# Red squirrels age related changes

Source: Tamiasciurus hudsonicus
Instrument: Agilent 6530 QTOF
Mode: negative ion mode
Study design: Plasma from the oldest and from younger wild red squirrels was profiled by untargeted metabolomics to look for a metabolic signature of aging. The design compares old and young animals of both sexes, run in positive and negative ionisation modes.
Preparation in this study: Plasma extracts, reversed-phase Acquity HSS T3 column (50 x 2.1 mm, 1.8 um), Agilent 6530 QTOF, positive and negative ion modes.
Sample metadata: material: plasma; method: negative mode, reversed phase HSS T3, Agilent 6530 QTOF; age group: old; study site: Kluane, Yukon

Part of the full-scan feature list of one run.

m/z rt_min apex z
405.182 21.57 1.7e3 -
243.197 21.58 6.8e3 1
331.204 21.59 1.2e4 1
569.406 21.59 8.3e3 1
363.216 21.59 8.0e3 1
477.321 21.59 6.7e3 1
467.296 21.59 4.6e3 1
479.270 21.59 3.3e3 1
353.189 21.59 2.3e3 -
382.202 21.60 2.9e3 2
431.204 21.60 2.3e3 -
765.407 21.60 2.1e3 1
553.411 21.62 3.1e3 1
379.247 21.62 1.9e3 -
293.212 21.62 1.1e4 1
577.408 21.63 3.3e3 1
655.350 21.63 2.9e3 1
502.273 21.64 8.0e3 -
174.956 21.64 5.2e3 -
580.288 21.64 4.5e3 1
504.269 21.64 2.9e3 1
525.343 21.66 9.3e3 1
484.305 21.66 8.3e3 -
515.313 21.66 5.0e3 1
494.290 21.66 2.1e3 -
474.271 21.67 2.5e3 -
299.152 21.67 1.9e3 -
299.222 21.67 8.9e3 -
431.280 21.69 5.7e3 1
461.257 21.69 3.9e3 1
335.221 21.70 4.0e3 1
698.291 21.70 2.8e3 1
411.156 21.70 2.7e3 -
850.522 21.71 5.4e3 1
634.247 21.71 4.8e3 1
620.274 21.71 3.8e3 -
394.148 21.71 3.6e3 -
347.200 21.71 3.5e3 -
648.263 21.71 3.4e3 1
502.293 21.71 3.0e3 1
395.169 21.71 2.8e3 -
411.149 21.71 2.8e3 1
812.543 21.71 2.5e3 1
892.554 21.71 2.4e3 -
667.416 21.71 2.1e3 1
257.210 21.71 2.1e3 -
317.214 21.71 2.0e3 1
814.475 21.71 1.7e3 1
692.274 21.71 1.7e3 1
645.431 21.71 1.6e3 -
257.213 21.72 2.1e3 -
391.167 21.72 1.8e3 -
436.089 21.72 1.8e3 -
433.131 21.72 1.6e3 -
433.287 21.72 2.7e3 -
467.308 21.72 2.4e3 1
269.210 21.72 2.3e3 -
277.147 21.72 2.3e3 -
536.322 21.73 1.9e3 -
535.327 21.74 3.9e3 -
447.309 21.74 3.4e3 1
483.297 21.74 2.1e3 -
223.170 21.75 8.0e3 -
542.253 21.75 2.5e3 -
402.235 21.75 2.0e3 -
248.961 21.76 1.7e3 -
538.316 21.77 6.7e3 1
288.620 21.77 3.2e3 -
299.152 21.77 2.2e3 -
187.134 21.77 4.7e3 -
389.211 21.77 2.4e3 -
528.286 21.77 1.7e3 -
553.410 21.78 7.6e3 1
305.177 21.78 4.0e3 1
545.238 21.78 2.5e3 -
132.942 21.78 1.6e3 -
331.206 21.79 4.4e3 1
793.439 21.79 1.9e3 1
505.316 21.79 1.7e3 -
687.521 21.79 1.6e3 -
437.291 21.80 9.1e3 1
459.274 21.80 7.6e3 1
449.260 21.80 2.9e3 -
396.217 21.81 3.1e3 -
405.269 21.81 2.5e3 -
783.578 21.81 2.4e3 1
211.169 21.81 1.6e3 -
469.316 21.82 2.9e3 1
689.533 21.82 2.8e3 -
478.170 21.82 2.5e3 1
609.331 21.82 2.3e3 -
770.533 21.82 2.1e3 1
436.201 21.82 2.0e3 -
555.427 21.82 1.0e4 1
623.378 21.82 5.0e3 1
446.230 21.82 4.9e3 -
757.492 21.82 2.5e3 1
381.254 21.82 2.2e3 -
771.421 21.82 2.1e3 1
117.929 21.82 1.8e3 -
355.203 21.83 1.1e4 -
550.315 21.83 9.0e3 1
318.070 21.83 7.9e3 -
450.264 21.83 4.7e3 -
586.314 21.83 4.7e3 -
335.146 21.83 4.6e3 -
433.220 21.83 4.3e3 -
579.422 21.83 4.0e3 -
357.201 21.83 3.8e3 1
329.128 21.83 3.4e3 -
416.143 21.83 3.0e3 -
257.130 21.83 2.9e3 -
320.068 21.83 2.5e3 -
359.223 21.83 2.3e3 -
215.033 21.83 2.0e3 -
128.950 21.83 1.9e3 -
298.400 21.83 1.7e3 -
299.097 21.84 1.1e4 -
245.175 21.84 1.1e4 1
895.558 21.84 9.7e3 1
380.167 21.84 8.7e3 -
421.329 21.84 7.9e3 1
397.172 21.84 6.5e3 1
617.474 21.84 6.3e3 1
519.402 21.84 5.1e3 1
399.347 21.84 4.9e3 1
908.600 21.84 3.5e3 1
387.217 21.84 2.7e3 -
891.476 21.84 2.3e3 1
836.541 21.84 2.3e3 1
487.302 21.84 2.0e3 -
455.272 21.84 1.8e3 -
363.216 21.85 4.4e3 1
698.291 21.85 4.4e3 -
784.477 21.85 4.2e3 1
882.547 21.85 3.8e3 1
854.556 21.85 2.9e3 1
465.316 21.85 2.8e3 -
361.207 21.86 1.1e4 1
634.246 21.86 8.6e3 1
120.996 21.86 7.5e3 -
377.269 21.86 7.0e3 -
620.275 21.86 5.7e3 1
501.274 21.86 4.3e3 -
328.099 21.86 3.7e3 -
812.545 21.86 3.6e3 1
599.345 21.86 3.1e3 -
429.196 21.86 3.0e3 -
347.102 21.86 2.8e3 -
753.512 21.86 2.7e3 -
179.055 21.86 2.5e3 -
359.115 21.86 1.8e3 -
502.293 21.87 9.6e3 1
648.262 21.87 9.6e3 1
243.196 21.87 8.4e3 1
878.524 21.87 5.4e3 1
284.223 21.87 1.8e3 -
526.315 21.87 8.6e3 1
497.292 21.87 4.7e3 -
946.616 21.87 3.8e3 -
692.273 21.88 2.7e3 1
542.251 21.90 7.1e3 1
949.533 21.90 4.7e3 1
411.070 21.90 2.7e3 -
709.154 21.90 2.4e3 -
852.469 21.91 6.8e3 1
574.188 21.91 3.4e3 -
967.578 21.91 3.4e3 1
743.272 21.91 2.5e3 1
610.248 21.91 2.5e3 -
532.220 21.91 2.2e3 -
962.501 21.91 2.1e3 1
807.509 21.91 2.0e3 1
875.469 21.91 1.6e3 -
777.390 21.92 8.8e3 1
510.321 21.92 3.2e3 -
697.430 21.92 3.0e3 1
496.106 21.92 2.3e3 -
355.204 21.92 2.2e3 -
506.132 21.92 1.9e3 -
299.150 21.92 1.8e3 -
531.134 21.92 1.8e3 -
357.263 21.92 9.3e3 1
435.159 21.92 9.0e3 1
870.517 21.92 6.5e3 1
73.030 21.92 3.3e3 -
513.178 21.92 2.7e3 -
790.557 21.92 2.6e3 1
924.495 21.92 2.3e3 1
507.152 21.92 1.7e3 -
528.287 21.93 7.5e3 1
271.226 21.93 7.1e3 -
369.216 21.93 4.3e3 -
582.265 21.93 3.3e3 1
450.266 21.93 3.2e3 -
546.286 21.93 2.9e3 1
866.556 21.93 2.7e3 1
305.248 21.94 3.8e3 1
285.243 21.94 3.6e3 1
431.306 21.95 7.8e3 -
